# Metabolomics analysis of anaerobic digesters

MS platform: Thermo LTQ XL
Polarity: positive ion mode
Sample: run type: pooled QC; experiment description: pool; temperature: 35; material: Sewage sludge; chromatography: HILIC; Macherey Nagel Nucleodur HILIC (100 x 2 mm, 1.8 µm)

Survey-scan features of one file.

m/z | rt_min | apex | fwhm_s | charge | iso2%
170.128 | 9.36 | 7.9e4 | 30 | - | -
651.403 | 9.38 | 9.7e3 | 30 | - | -
315.031 | 9.39 | 1.2e4 | 14 | - | -
498.363 | 9.39 | 1.0e4 | 7 | - | -
697.898 | 9.39 | 9.7e3 | 15 | - | -
180.978 | 9.41 | 1.7e4 | 42 | - | -
286.098 | 9.41 | 1.7e4 | 21 | - | -
256.964 | 9.41 | 1.6e4 | 21 | - | -
687.935 | 9.41 | 1.2e4 | 13 | - | -
320.181 | 9.41 | 9.8e3 | 15 | - | -
406.203 | 9.41 | 8.9e3 | 11 | - | -
88.075 | 9.42 | 1.3e5 | 32 | - | -
59.061 | 9.42 | 2.3e4 | 14 | - | -
286.128 | 9.42 | 1.3e4 | 11 | - | -
165.109 | 9.44 | 1.3e5 | 12 | - | -
204.015 | 9.44 | 1.3e4 | 58 | - | -
164.098 | 9.44 | 8.5e3 | 17 | - | -
189.123 | 9.45 | 2.5e4 | 12 | - | -
219.134 | 9.47 | 7.0e4 | 19 | - | -
430.302 | 9.47 | 3.3e4 | 13 | 1 | -
384.081 | 9.47 | 2.9e4 | 30 | - | -
423.162 | 9.47 | 2.3e4 | 14 | - | -
183.047 | 9.47 | 2.1e4 | 17 | - | -
523.302 | 9.47 | 1.2e4 | 4 | - | -
124.086 | 9.47 | 9.9e3 | 9 | - | -
164.106 | 9.48 | 5.1e4 | 6 | - | -
326.066 | 9.48 | 4.1e4 | 8 | - | -
364.284 | 9.48 | 2.9e4 | 10 | - | -
223.074 | 9.48 | 2.3e4 | 21 | - | -
687.431 | 9.48 | 1.4e4 | 30 | - | -
309.098 | 9.48 | 1.1e4 | 21 | - | -
158.987 | 9.48 | 1.0e4 | 9 | - | -
144.982 | 9.48 | 8.8e3 | 9 | - | -
683.882 | 9.50 | 9.4e3 | 10 | - | -
64.015 | 9.51 | 1.1e5 | 15 | - | -
290.170 | 9.51 | 1.3e4 | 32 | - | -
83.060 | 9.51 | 1.0e4 | 11 | - | -
132.101 | 9.54 | 4.8e4 | 14 | - | -
81.987 | 9.54 | 4.3e4 | 21 | - | -
479.276 | 9.54 | 1.6e4 | 52 | - | -
286.130 | 9.54 | 1.6e4 | 6 | - | -
167.110 | 9.54 | 1.4e4 | 13 | - | -
253.118 | 9.54 | 1.1e4 | 6 | - | -
151.096 | 9.54 | 9.4e3 | 7 | - | -
77.071 | 9.54 | 8.1e3 | 14 | - | -
294.929 | 9.56 | 1.4e4 | 13 | - | -
467.188 | 9.56 | 1.4e4 | 16 | - | -
709.444 | 9.56 | 1.3e4 | 14 | 2 | -
131.162 | 9.56 | 1.1e4 | 6 | - | -
220.075 | 9.56 | 1.0e4 | 21 | - | -
214.083 | 9.56 | 1.0e4 | 12 | - | -
286.120 | 9.57 | 5.9e4 | 13 | - | -
286.108 | 9.57 | 5.6e4 | 13 | - | -
286.106 | 9.57 | 4.8e4 | 21 | - | -
178.125 | 9.57 | 3.8e4 | 26 | - | -
324.076 | 9.57 | 2.0e4 | 4 | - | -
274.175 | 9.57 | 1.8e4 | 16 | - | -
166.085 | 9.57 | 1.1e4 | 9 | - | -
458.347 | 9.57 | 9.4e3 | 29 | - | -
286.135 | 9.57 | 8.4e3 | 19 | - | -
88.075 | 9.58 | 1.6e5 | 23 | - | -
305.047 | 9.58 | 1.5e5 | 18 | - | -
203.138 | 9.58 | 1.3e5 | 12 | - | -
145.108 | 9.58 | 3.9e4 | 6 | - | -
158.012 | 9.58 | 3.4e4 | 8 | - | -
212.086 | 9.58 | 2.8e4 | 27 | - | -
753.473 | 9.58 | 9.7e3 | 6 | - | -
182.031 | 9.61 | 9.3e3 | 17 | - | -
302.305 | 9.61 | 8.6e3 | 12 | - | -
286.137 | 9.61 | 8.1e3 | 7 | - | -
349.084 | 9.63 | 5.1e4 | 15 | - | -
72.080 | 9.63 | 1.2e4 | 10 | - | -
299.036 | 9.63 | 1.1e4 | 4 | - | -
553.208 | 9.63 | 1.1e4 | 33 | - | -
222.151 | 9.63 | 1.0e4 | 17 | - | -
525.868 | 9.63 | 8.7e3 | 12 | - | -
322.073 | 9.64 | 7.9e4 | 15 | - | -
370.013 | 9.64 | 4.8e4 | 14 | - | -
199.180 | 9.64 | 1.3e4 | 17 | - | -
158.984 | 9.64 | 1.1e4 | 10 | - | -
308.095 | 9.66 | 9.6e4 | 35 | - | -
268.096 | 9.66 | 3.4e4 | 14 | 1 | -
316.985 | 9.66 | 1.6e4 | 26 | - | -
307.042 | 9.66 | 1.3e4 | 16 | - | -
511.213 | 9.66 | 1.1e4 | 8 | - | -
193.143 | 9.66 | 1.0e4 | 17 | - | -
741.923 | 9.66 | 1.0e4 | 11 | - | -
221.095 | 9.66 | 1.0e4 | 10 | - | -
306.050 | 9.66 | 9.0e3 | 21 | - | -
74.096 | 9.67 | 1.8e5 | 25 | - | -
326.067 | 9.67 | 5.3e4 | 16 | - | -
316.063 | 9.67 | 3.2e4 | 14 | - | -
343.002 | 9.67 | 2.1e4 | 18 | - | -
304.186 | 9.67 | 1.1e4 | 12 | - | -
166.106 | 9.69 | 1.8e5 | 27 | - | -
325.073 | 9.69 | 6.5e4 | 36 | - | -
334.053 | 9.69 | 2.7e4 | 17 | - | -
435.250 | 9.69 | 1.4e4 | 36 | - | -
241.049 | 9.69 | 1.3e4 | 17 | - | -
731.458 | 9.69 | 1.2e4 | 10 | - | -
345.213 | 9.69 | 9.1e3 | 6 | - | -
493.984 | 9.70 | 1.5e4 | 4 | - | -
124.086 | 9.70 | 9.8e3 | 6 | - | -
131.162 | 9.70 | 9.4e3 | 7 | - | -
224.069 | 9.72 | 6.0e4 | 14 | - | -
268.097 | 9.72 | 3.3e4 | 8 | - | -
72.080 | 9.72 | 1.5e4 | 13 | - | -
183.047 | 9.72 | 1.5e4 | 17 | - | -
571.219 | 9.72 | 1.1e4 | 21 | - | -
83.060 | 9.72 | 8.4e3 | 12 | - | -
204.141 | 9.73 | 2.3e4 | 10 | - | -
205.118 | 9.73 | 1.2e4 | 8 | - | -
262.025 | 9.73 | 1.2e4 | 8 | - | -
314.047 | 9.73 | 8.6e3 | 18 | - | -
523.301 | 9.73 | 8.3e3 | 12 | - | -
189.123 | 9.75 | 7.4e4 | 9 | - | -
260.160 | 9.75 | 2.8e4 | 20 | - | -
164.140 | 9.75 | 1.6e4 | 22 | - | -
163.968 | 9.75 | 1.0e4 | 11 | - | -
286.044 | 9.75 | 9.2e3 | 15 | - | -
286.183 | 9.75 | 9.1e3 | 8 | - | -
305.087 | 9.76 | 1.6e4 | 5 | - | -
324.061 | 9.76 | 1.5e4 | 25 | - | -
763.936 | 9.76 | 1.3e4 | 9 | - | -
299.036 | 9.76 | 1.0e4 | 4 | - | -
611.172 | 9.76 | 9.4e3 | 14 | - | -
523.001 | 9.76 | 9.3e3 | 6 | - | -
274.274 | 9.76 | 9.3e3 | 27 | - | -
164.106 | 9.78 | 7.6e4 | 10 | - | -
247.057 | 9.78 | 3.4e4 | 12 | - | -
609.175 | 9.78 | 3.3e4 | 15 | - | -
246.144 | 9.78 | 1.5e4 | 9 | - | -
165.109 | 9.79 | 3.0e5 | 21 | 1 | -
449.216 | 9.81 | 1.1e5 | 4 | - | -
263.178 | 9.81 | 1.0e5 | 4 | - | -
281.189 | 9.81 | 8.7e4 | 4 | - | -
330.151 | 9.81 | 4.1e4 | 8 | - | -
343.019 | 9.81 | 2.7e4 | 7 | - | -
286.128 | 9.81 | 1.5e4 | 7 | - | -
104.107 | 9.81 | 1.4e4 | 24 | - | -
270.093 | 9.81 | 1.0e4 | 7 | - | -
222.151 | 9.82 | 1.0e4 | 4 | - | -
268.103 | 9.84 | 6.9e4 | 9 | - | -
197.059 | 9.84 | 3.6e4 | 12 | - | -
164.121 | 9.84 | 1.2e4 | 13 | - | -
289.113 | 9.85 | 2.5e4 | 61 | - | -
158.986 | 9.85 | 9.8e3 | 12 | - | -
115.086 | 9.85 | 8.1e3 | 4 | - | -
164.117 | 9.87 | 2.4e4 | 13 | - | -
302.991 | 9.88 | 2.9e4 | 5 | - | -
414.321 | 9.88 | 2.6e4 | 8 | - | -
320.072 | 9.88 | 2.0e4 | 9 | - | -
361.121 | 9.88 | 1.6e4 | 26 | - | -
598.417 | 9.88 | 1.1e4 | 6 | - | -
286.134 | 9.88 | 1.1e4 | 7 | - | -
303.059 | 9.90 | 1.7e5 | 12 | 1 | 11
320.100 | 9.90 | 7.5e4 | 5 | - | -
303.049 | 9.90 | 5.9e4 | 11 | - | -
320.085 | 9.91 | 6.6e4 | 18 | - | -
303.042 | 9.91 | 4.2e4 | 19 | - | -
303.143 | 9.91 | 3.2e4 | 7 | - | -
303.045 | 9.91 | 3.2e4 | 12 | - | -
146.093 | 9.91 | 2.2e4 | 19 | - | -
320.011 | 9.91 | 1.5e4 | 10 | - | -
320.176 | 9.91 | 1.3e4 | 6 | - | -
267.172 | 9.91 | 1.0e4 | 11 | - | -
624.150 | 9.93 | 6.9e4 | 9 | - | -
115.086 | 9.93 | 1.1e4 | 12 | - | -
194.622 | 9.93 | 9.6e3 | 18 | - | -
304.063 | 9.94 | 6.4e4 | 11 | - | -
630.668 | 9.94 | 2.9e4 | 8 | 2 | -
269.099 | 9.94 | 1.5e4 | 16 | - | -
82.096 | 9.94 | 1.3e4 | 6 | - | -
77.071 | 9.94 | 1.2e4 | 27 | - | -
146.099 | 9.94 | 1.0e4 | 8 | - | -
605.127 | 9.95 | 3.4e5 | 15 | 1 | 13
307.059 | 9.95 | 3.2e4 | 7 | - | -
362.105 | 9.95 | 1.5e4 | 19 | - | -
303.051 | 9.97 | 7.3e4 | 6 | - | -
303.081 | 9.97 | 7.2e4 | 19 | - | -
320.110 | 9.97 | 3.3e4 | 7 | - | -
303.093 | 9.97 | 3.3e4 | 15 | - | -
303.039 | 9.97 | 3.0e4 | 12 | - | -
320.113 | 9.97 | 2.8e4 | 13 | - | -
320.076 | 9.97 | 2.8e4 | 11 | - | -
622.654 | 9.97 | 1.9e4 | 4 | - | -
320.124 | 9.97 | 1.7e4 | 12 | - | -
303.055 | 9.98 | 1.0e5 | 14 | - | -
623.158 | 9.98 | 8.9e4 | 12 | - | -
320.105 | 9.98 | 7.1e4 | 7 | - | -
322.098 | 9.98 | 5.9e4 | 18 | - | -
321.090 | 9.98 | 5.3e4 | 13 | - | -
303.221 | 9.98 | 4.1e4 | 19 | - | -
303.095 | 9.98 | 3.0e4 | 20 | - | -
303.098 | 9.98 | 2.6e4 | 20 | - | -
303.035 | 9.98 | 2.3e4 | 16 | - | -
144.101 | 9.98 | 2.0e4 | 13 | - | -
451.066 | 9.98 | 9.9e3 | 4 | - | -
303.077 | 10.00 | 1.6e5 | 7 | 1 | 16
303.092 | 10.00 | 3.4e4 | 13 | - | -
